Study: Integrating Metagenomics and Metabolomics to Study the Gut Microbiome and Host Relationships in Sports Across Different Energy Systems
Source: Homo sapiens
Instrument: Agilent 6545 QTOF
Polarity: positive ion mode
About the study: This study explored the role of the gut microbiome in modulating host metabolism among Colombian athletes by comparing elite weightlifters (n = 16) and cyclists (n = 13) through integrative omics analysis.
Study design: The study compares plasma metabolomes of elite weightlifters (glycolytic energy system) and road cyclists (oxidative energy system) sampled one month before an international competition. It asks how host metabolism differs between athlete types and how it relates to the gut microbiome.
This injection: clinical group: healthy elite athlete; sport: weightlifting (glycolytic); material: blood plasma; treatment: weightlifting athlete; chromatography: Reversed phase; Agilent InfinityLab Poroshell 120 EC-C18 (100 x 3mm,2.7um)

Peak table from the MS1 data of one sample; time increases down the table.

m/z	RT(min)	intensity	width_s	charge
112.051	1.35	3.3e3	7	-
174.055	1.35	1.8e3	6	-
117.057	1.36	1.9e3	8	-
105.070	1.38	6.4e3	5	1
104.077	1.38	2.0e3	6	-
101.039	1.38	1.2e3	7	-
104.087	1.38	1.1e3	8	-
121.065	1.40	4.4e3	8	-
511.088	1.40	3.2e3	6	-
79.055	1.40	2.9e3	6	-
104.069	1.40	2.7e3	9	-
149.060	1.40	2.0e3	6	-
102.066	1.40	1.1e3	21	-
121.105	1.41	5.2e3	7	-
121.114	1.41	2.6e3	8	-
137.046	1.43	1.1e3	9	-
290.160	1.46	1.9e3	7	-
117.935	1.46	1.6e3	11	-
311.124	1.49	1.4e3	7	-
165.054	1.51	1.8e3	7	-
118.943	1.53	1.4e3	17	-
101.940	1.56	1.2e3	29	-
106.943	1.58	3.0e3	37	-
114.091	1.58	1.2e3	10	-
102.013	1.59	1.5e3	4	-
124.957	1.59	1.3e3	6	-
73.945	1.64	7.1e3	117	-
138.066	1.68	5.5e3	6	1
303.025	1.68	2.1e3	14	-
110.071	1.68	1.9e3	5	-
163.062	1.68	1.7e3	7	-
119.089	1.69	1.5e3	8	-
137.082	1.71	1.3e3	8	-
73.938	1.73	1.2e3	17	-
180.088	1.74	3.8e3	7	-
384.115	1.76	3.1e3	6	1
106.992	1.81	3.0e3	17	-
121.072	1.84	1.5e3	48	-
79.007	1.84	1.2e3	71	-
173.081	1.86	2.5e3	7	-
99.958	1.87	1.6e3	21	-
206.916	1.92	1.5e3	12	-
121.028	1.92	1.2e3	5	-
67.999	1.94	1.2e3	18	-
98.060	1.96	2.1e3	7	-
84.938	1.96	1.1e3	18	-
126.091	1.97	7.4e3	7	1
85.945	1.99	2.3e3	41	-
72.961	1.99	1.2e3	519	-
160.074	2.01	3.3e3	16	-
122.054	2.01	1.3e3	20	-
100.956	2.01	1.2e3	14	-
118.098	2.01	1.2e3	9	-
88.932	2.04	7.3e3	119	-
71.929	2.11	4.5e3	141	-
132.077	2.11	1.3e3	7	-
165.055	2.11	1.2e3	6	-
88.951	2.11	1.2e3	46	-
89.940	2.14	2.3e3	40	-
195.113	2.15	6.5e3	6	-
91.956	2.19	1.2e3	22	-
72.946	2.24	2.7e3	116	-
72.954	2.24	2.1e3	532	-
77.941	2.24	1.4e3	8	-
55.935	2.25	3.1e3	82	-
132.045	2.27	1.8e3	5	-
98.961	2.29	2.4e3	40	-
105.935	2.34	5.3e3	114	-
114.091	2.37	1.4e3	7	-
113.964	2.42	2.8e3	45	-
463.106	2.45	3.7e3	4	-
105.070	2.45	3.3e3	6	-
141.057	2.45	2.5e3	4	-
77.039	2.45	2.4e3	8	-
147.086	2.45	2.2e3	4	-
147.077	2.45	2.1e3	6	-
754.190	2.45	1.9e3	4	1
165.054	2.45	1.5e3	21	-
189.088	2.47	5.5e3	8	-
103.054	2.47	5.5e3	6	-
189.100	2.47	4.8e3	4	-
116.050	2.47	4.5e3	5	-
550.100	2.47	3.6e3	5	1
409.187	2.47	2.7e3	4	-
157.076	2.47	2.3e3	5	-
140.050	2.47	2.0e3	4	-
227.080	2.47	1.9e3	6	-
145.107	2.47	1.8e3	3	-
128.050	2.47	1.6e3	4	-
129.058	2.47	1.3e3	4	-
147.096	2.47	1.1e3	5	-
127.054	2.48	3.8e3	8	-
243.052	2.48	1.4e3	6	-
134.096	2.52	3.3e3	4	-
71.950	2.53	1.1e3	28	-
60.987	2.55	6.3e3	266	-
160.085	2.55	1.4e3	34	-
96.938	2.55	1.2e3	10	-
97.007	2.57	2.3e3	7	-
114.091	2.58	1.8e3	6	-
304.176	2.65	1.8e3	5	-
959.965	2.65	1.4e3	25	-
102.055	2.68	1.8e3	10	-
132.045	2.70	3.7e3	4	-
104.049	2.70	1.5e3	5	-
75.945	2.73	2.8e3	34	-
70.942	2.77	2.7e3	29	-
71.940	2.77	2.6e3	35	-
123.117	2.78	1.2e3	17	-
485.358	2.81	1.4e3	30	-
102.091	2.83	2.3e3	17	-
244.154	2.83	2.1e3	4	-
97.952	2.83	1.4e3	5	-
302.197	2.85	1.8e3	7	-
99.958	2.86	1.6e3	83	-
87.924	2.88	1.6e3	16	-
132.044	2.90	3.4e3	5	-
134.060	2.90	3.1e3	6	-
133.052	2.90	2.1e3	5	-
100.956	2.91	1.3e3	14	-
143.073	2.95	4.3e3	5	-
115.055	2.95	2.9e3	4	-
170.060	2.95	2.8e3	5	-
142.065	2.95	2.0e3	4	-
160.074	2.95	1.4e3	32	-
117.070	2.95	1.3e3	5	-
117.057	2.96	1.5e3	5	-
197.128	3.03	6.2e3	4	-
120.081	3.03	1.9e3	6	-
67.999	3.03	1.6e3	9	-
102.055	3.03	1.2e3	5	-
84.938	3.05	1.4e3	6	-
79.006	3.10	1.2e3	44	-
246.170	3.11	7.3e3	4	-
225.132	3.13	1.2e3	7	-
98.952	3.13	1.2e3	7	-
161.064	3.13	1.1e3	11	-
123.042	3.16	2.7e3	3	-
110.072	3.18	3.8e3	4	-
105.045	3.23	5.8e3	4	-
95.049	3.23	3.9e3	5	-
187.096	3.23	3.2e3	3	-
202.047	3.23	1.6e3	5	-
202.108	3.24	2.5e3	12	-
123.117	3.24	2.0e3	12	-
302.196	3.24	1.7e3	13	-
102.091	3.28	3.2e3	10	-
97.008	3.28	2.1e3	4	-
193.139	3.28	1.8e3	9	-
101.940	3.28	1.2e3	19	-
222.113	3.29	1.6e3	19	-
316.212	3.29	1.4e3	9	-
135.044	3.31	4.6e3	315	-
265.118	3.33	4.2e3	5	-
129.066	3.33	2.6e3	4	-
101.071	3.33	1.2e3	5	-
136.076	3.34	4.1e3	5	-
147.077	3.34	3.8e3	4	-
303.074	3.34	3.2e3	4	-
84.045	3.34	3.1e3	6	-
72.946	3.38	2.4e3	208	-
67.998	3.43	1.6e3	5	-
84.938	3.44	1.3e3	21	-
318.192	3.46	2.8e3	3	-
93.984	3.49	2.0e3	7	-
73.938	3.51	1.5e3	30	-
118.097	3.51	1.1e3	14	-
174.186	3.52	1.6e3	18	-
114.128	3.56	2.8e3	4	-
959.963	3.56	1.2e3	22	-
128.951	3.57	1.5e3	13	-
599.391	3.59	1.4e3	9	-
340.259	3.62	1.6e3	27	1
161.064	3.62	1.2e3	5	-
222.113	3.64	1.3e3	21	-
371.227	3.66	2.2e3	7	1
388.253	3.66	1.5e3	8	-
685.390	3.69	1.4e3	7	-
81.938	3.81	4.2e3	57	-
102.091	3.81	1.6e3	5	-
201.160	3.81	1.5e3	4	-
599.390	3.82	3.0e3	7	1
225.132	3.82	1.2e3	4	-
118.107	3.82	1.2e3	218	-
173.107	3.87	1.7e3	12	-
99.958	3.87	1.6e3	114	-
432.280	3.90	3.3e3	6	-
415.254	3.90	2.0e3	5	1
211.144	3.92	4.4e3	3	-
102.947	3.92	1.2e3	20	-
119.060	3.94	7.3e3	4	-
195.092	3.94	3.2e3	4	-
77.039	3.94	2.4e3	5	-
243.006	3.94	1.5e3	4	-
79.007	3.94	1.3e3	43	-
87.924	4.02	1.3e3	10	-
102.013	4.09	1.4e3	5	-
550.342	4.09	1.2e3	7	-
114.091	4.09	1.2e3	12	-
73.938	4.12	1.1e3	11	-
476.307	4.14	6.0e3	5	1
459.280	4.14	1.5e3	5	-
85.945	4.18	2.0e3	14	-
699.407	4.20	4.2e3	7	1
350.207	4.22	1.2e3	5	-
222.032	4.25	2.6e3	3	-
144.066	4.30	2.6e3	4	-
118.098	4.30	1.2e3	50	-
416.250	4.32	1.4e3	4	-
520.334	4.33	5.9e3	4	-
100.949	4.33	1.4e3	6	-
97.007	4.35	2.1e3	7	-
206.917	4.38	1.3e3	4	-
260.186	4.47	6.3e3	4	-
120.081	4.47	1.3e3	7	-
122.054	4.48	1.7e3	8	-
564.360	4.50	4.9e3	4	-
109.101	4.51	1.9e3	3	-
344.207	4.51	1.1e3	6	-
173.081	4.55	2.0e3	3	-
381.298	4.55	1.2e3	4	-
111.044	4.55	1.1e3	6	-
460.276	4.56	2.1e3	4	-
959.965	4.56	1.2e3	52	-
58.998	4.58	1.2e3	6	-
130.065	4.61	4.5e3	5	-
67.998	4.61	1.6e3	6	-
160.075	4.61	1.2e3	12	-
116.974	4.63	1.4e3	11	-
608.385	4.66	4.1e3	3	-
566.428	4.68	6.7e3	4	1
165.055	4.71	2.1e3	5	-
193.086	4.73	7.2e3	4	-
179.070	4.73	4.6e3	4	-
170.914	4.73	1.2e3	12	-
504.301	4.76	2.5e3	3	-
73.938	4.78	1.1e3	23	-
117.935	4.84	1.7e3	8	-
121.072	4.86	1.4e3	226	-
118.943	4.86	1.2e3	27	-
101.940	4.86	1.1e3	10	-
113.964	4.93	2.3e3	40	-
100.957	4.93	1.7e3	13	-
548.328	4.94	3.2e3	5	-
135.080	4.94	1.2e3	6	-
103.054	4.99	2.0e3	6	-
131.050	4.99	1.4e3	4	-
679.513	5.01	5.4e3	4	1
114.091	5.01	1.2e3	8	-
119.089	5.04	1.2e3	26	-
115.943	5.09	1.3e3	5	-
592.356	5.11	3.8e3	3	-
97.008	5.13	2.3e3	11	-
444.244	5.14	2.3e3	5	-
636.380	5.26	4.1e3	3	-
103.054	5.29	1.5e3	7	-
77.039	5.31	1.5e3	13	-
488.271	5.34	3.6e3	3	-
601.267	5.39	2.9e3	5	1
680.407	5.39	1.7e3	3	-
116.973	5.42	1.3e3	28	-
120.023	5.42	1.2e3	6	-
453.344	5.44	1.6e3	6	-
165.055	5.44	1.3e3	23	-
532.296	5.52	3.8e3	4	1
299.139	5.54	2.7e3	4	-
286.131	5.54	1.9e3	4	-
163.076	5.54	1.2e3	11	-
118.097	5.54	1.2e3	9	-
583.256	5.54	1.1e3	4	-
489.818	5.57	1.4e3	4	-
195.121	5.64	1.1e3	20	-
511.328	5.65	3.4e3	3	2
222.113	5.65	2.2e3	14	-
156.975	5.65	1.3e3	8	-
576.323	5.69	5.2e3	4	1
119.089	5.69	1.2e3	8	-
243.006	5.72	1.1e3	22	-
533.340	5.74	3.8e3	3	2
555.353	5.82	3.9e3	4	-
620.349	5.83	5.5e3	4	1
577.368	5.88	3.2e3	3	1
286.202	5.90	1.9e3	3	-
102.092	5.90	1.3e3	17	-
308.185	5.92	2.1e3	5	-
599.380	5.95	3.6e3	3	-
664.375	5.95	3.6e3	4	1
310.201	5.97	4.0e3	6	1
221.190	5.98	1.1e3	5	-
105.070	6.00	1.2e3	10	-
621.894	6.02	1.7e3	3	-
117.935	6.02	1.6e3	5	-
133.065	6.02	1.1e3	14	-
300.218	6.03	3.5e3	4	-
77.039	6.03	1.4e3	24	-
73.937	6.03	1.3e3	11	-
708.400	6.08	1.7e3	5	-
128.951	6.12	1.2e3	18	-
67.998	6.15	1.2e3	32	-
310.202	6.16	1.9e3	4	-
103.054	6.18	1.2e3	6	-
130.066	6.20	3.6e3	4	-
255.211	6.20	1.7e3	6	-
100.957	6.20	1.1e3	15	-
273.223	6.21	2.1e3	4	-
121.064	6.30	4.2e3	8	-
147.117	6.30	1.4e3	10	-
327.196	6.31	3.0e3	4	-
345.205	6.31	1.9e3	4	-
102.013	6.31	1.4e3	12	-
76.943	6.33	1.3e3	15	-
361.201	6.36	6.5e3	4	-
332.243	6.36	5.7e3	5	-
118.098	6.40	1.2e3	73	-
114.128	6.41	2.5e3	5	-
75.974	6.41	1.4e3	4	-
139.076	6.50	1.4e3	6	-
109.101	6.56	1.7e3	5	-
312.218	6.56	1.2e3	6	-
102.947	6.58	1.3e3	4	-
223.152	6.61	1.2e3	8	-
73.938	6.63	1.9e3	6	-
243.159	6.66	1.3e3	3	-
221.190	6.68	2.9e3	7	1
70.942	6.68	2.4e3	12	-
116.973	6.68	1.2e3	14	-
165.054	6.69	1.2e3	6	-
117.935	6.73	1.6e3	22	-
77.039	6.73	1.4e3	9	-
118.943	6.76	1.2e3	8	-
195.121	6.76	1.1e3	5	-
165.054	6.78	1.4e3	14	-
97.952	6.79	1.4e3	8	-
302.233	6.79	1.4e3	9	-
102.946	6.81	1.2e3	30	-
157.050	6.83	2.3e3	5	-
299.110	6.84	2.6e3	5	-
115.039	6.84	1.3e3	7	-
96.938	6.84	1.1e3	15	-
102.013	6.86	1.3e3	13	-
346.009	6.97	1.7e3	10	-
122.054	6.97	1.3e3	22	-
84.938	6.97	1.3e3	17	-
253.195	6.99	6.3e3	4	1
505.146	6.99	2.3e3	3	-
464.120	6.99	2.1e3	4	-
209.154	6.99	1.9e3	4	-
107.086	6.99	1.4e3	7	-
147.118	6.99	1.3e3	3	-
109.101	6.99	1.2e3	10	-
159.117	7.01	1.2e3	5	-
112.099	7.04	1.5e3	4	-
87.924	7.04	1.4e3	7	-
128.950	7.09	1.2e3	9	-
118.107	7.14	1.2e3	119	-
198.185	7.17	4.5e3	3	-
226.180	7.17	3.9e3	4	-
151.075	7.19	3.3e3	4	-
109.101	7.19	1.5e3	10	-
101.940	7.19	1.2e3	18	-
88.951	7.22	1.2e3	9	-
203.034	7.24	1.2e3	4	-
163.148	7.25	1.8e3	5	-
255.158	7.25	1.5e3	9	-
347.222	7.27	2.5e3	4	-
294.168	7.27	2.1e3	5	-
80.941	7.27	1.2e3	5	-
283.243	7.29	2.9e3	4	-
284.246	7.29	1.2e3	3	-
149.060	7.34	1.8e3	5	-
102.091	7.34	1.4e3	11	-
67.998	7.34	1.2e3	21	-
414.301	7.37	3.5e3	4	-
358.259	7.37	2.3e3	4	-
105.033	7.37	1.5e3	8	-
161.097	7.37	1.5e3	10	-
777.693	7.42	2.8e3	4	-
77.039	7.44	1.9e3	6	-
414.301	7.50	4.9e3	6	1
246.152	7.50	1.7e3	9	-
947.796	7.52	5.3e3	10	1
663.863	7.52	2.7e3	10	2
829.322	7.52	2.0e3	8	3
512.267	7.52	1.9e3	5	-
715.504	7.52	1.7e3	5	3
948.305	7.52	1.4e3	6	-
163.074	7.52	1.4e3	5	-
139.039	7.52	1.2e3	4	-
829.500	7.52	1.1e3	9	2
715.949	7.52	1.1e3	9	-
948.653	7.53	4.6e3	9	-
805.062	7.53	3.5e3	8	-
737.400	7.53	3.3e3	10	1
830.325	7.53	3.1e3	11	-
805.188	7.53	2.8e3	11	-
920.068	7.53	2.5e3	7	-
663.761	7.53	1.7e3	8	2
829.630	7.53	1.6e3	5	2
603.692	7.53	1.4e3	9	-
920.208	7.53	1.4e3	12	-
